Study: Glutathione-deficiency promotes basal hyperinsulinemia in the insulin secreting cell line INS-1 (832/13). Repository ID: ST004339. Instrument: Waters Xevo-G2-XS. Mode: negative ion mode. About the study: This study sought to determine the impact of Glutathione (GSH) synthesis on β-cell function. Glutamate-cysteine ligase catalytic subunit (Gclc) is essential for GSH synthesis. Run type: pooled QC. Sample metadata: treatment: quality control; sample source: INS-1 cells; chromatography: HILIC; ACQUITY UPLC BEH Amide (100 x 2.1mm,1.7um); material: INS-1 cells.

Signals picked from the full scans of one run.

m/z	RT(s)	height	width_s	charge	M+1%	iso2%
255.232	18	2.5e5	6	-	-	-
387.157	21	2.2e5	2	1	16	3
248.973	21	1.1e5	2	-	-	-
398.937	21	7.1e5	2	1	4	3
239.068	22	1.9e5	2	1	10	-
346.976	23	3.2e6	2	1	7	-
368.976	23	1.9e6	2	1	6	-
280.983	23	8.2e5	1	-	-	-
421.433	23	5.8e5	2	1	27	-
422.606	23	1.1e5	1	-	-	-
421.230	24	5.2e6	2	1	42	10
307.195	24	3.4e6	2	1	16	-
337.207	24	2.6e6	2	1	15	-
187.006	24	2.4e6	2	1	8	4
351.221	24	2.3e6	1	1	12	-
321.211	24	8.5e5	1	1	12	-
421.702	24	1.3e5	1	-	-	-
293.182	24	5.2e6	2	1	27	-
279.163	24	1.5e6	1	1	9	-
465.804	24	1.8e5	2	-	-	-
96.960	24	1.5e5	2	-	-	-
661.442	24	1.4e5	1	1	43	9
465.308	24	7.8e6	2	1	45	11
251.133	24	3.3e6	2	1	9	3
381.234	24	2.7e6	2	1	14	-
266.151	24	1.8e6	2	-	-	-
309.176	24	1.8e6	1	1	10	-
395.249	24	1.6e6	2	1	14	-
265.313	24	6.9e5	2	-	-	-
465.521	24	6.7e5	1	1	26	-
267.147	24	6.2e5	2	1	9	-
463.288	24	4.6e5	2	1	21	-
296.164	24	1.7e5	2	-	-	-
466.708	24	1.7e5	1	-	-	-
473.288	25	1.2e7	2	-	-	-
474.289	25	7.5e6	2	1	18	1
473.503	25	2.4e6	2	1	24	-
473.783	25	5.5e5	1	-	-	-
474.692	25	5.1e5	2	-	-	-
473.610	25	5.0e5	1	-	-	-
457.253	25	3.9e5	2	1	27	-
367.222	25	3.4e5	2	-	-	-
435.204	25	1.4e5	2	1	20	-
353.204	25	1.4e6	2	1	13	4
439.272	25	8.9e5	2	1	17	-
426.969	25	3.2e5	1	1	6	3
239.068	25	2.2e5	2	1	10	-
425.258	25	1.7e6	1	1	14	4
411.242	25	2.0e5	2	1	17	5
209.084	25	1.2e5	2	1	8	-
397.226	26	1.2e6	1	1	14	4
383.211	26	7.6e5	2	1	13	4
459.234	26	1.1e5	2	-	-	-
250.144	26	9.0e5	1	-	-	-
469.284	26	8.2e5	2	1	17	5
483.298	26	5.0e5	1	1	13	-
339.384	26	1.4e6	2	-	-	-
341.201	26	1.3e6	2	1	6	-
226.018	26	2.0e5	2	1	8	4
687.376	26	1.8e5	2	1	34	15
455.267	26	1.1e5	2	1	17	-
437.221	26	1.1e5	3	1	18	-
339.206	27	9.5e6	2	-	-	-
340.203	27	4.5e6	2	-	-	-
441.252	27	5.4e5	1	1	15	5
673.360	27	3.3e5	2	1	33	14
427.238	27	2.5e5	2	-	-	-
340.539	27	2.0e5	2	-	-	-
325.190	27	1.1e7	3	-	-	-
326.191	27	7.8e6	2	-	-	-
325.368	27	4.3e6	2	1	27	8
327.184	27	3.9e6	2	1	6	-
325.601	27	9.0e5	2	-	-	-
417.210	27	3.5e5	2	1	19	5
327.514	27	2.5e5	2	-	-	-
527.325	27	1.9e5	1	1	23	8
328.700	27	1.2e5	2	-	-	-
489.275	27	1.2e5	2	1	29	-
311.175	27	1.1e7	2	-	-	-
312.175	27	7.5e6	2	-	-	-
311.347	27	3.8e6	2	-	-	-
313.167	27	3.2e6	2	1	5	-
312.342	27	1.5e6	2	1	26	-
183.013	27	1.1e6	3	1	8	3
311.575	27	8.4e5	2	-	-	-
659.344	27	3.6e5	2	1	32	14
513.309	27	3.3e5	2	1	21	7
326.520	27	3.2e5	3	-	-	-
481.300	27	1.1e5	3	1	28	-
485.279	27	2.8e5	2	1	21	6
645.329	27	2.7e5	2	1	33	13
197.027	27	1.8e5	2	1	8	4
297.157	28	9.2e6	2	-	-	-
298.158	28	4.0e6	2	-	-	-
299.153	28	1.2e6	2	1	6	-
297.326	28	1.2e6	2	-	-	-
298.473	28	1.6e5	2	-	-	-
337.185	28	1.4e5	2	1	14	-
631.310	28	1.4e5	2	1	31	13
471.264	28	1.2e5	2	1	20	-
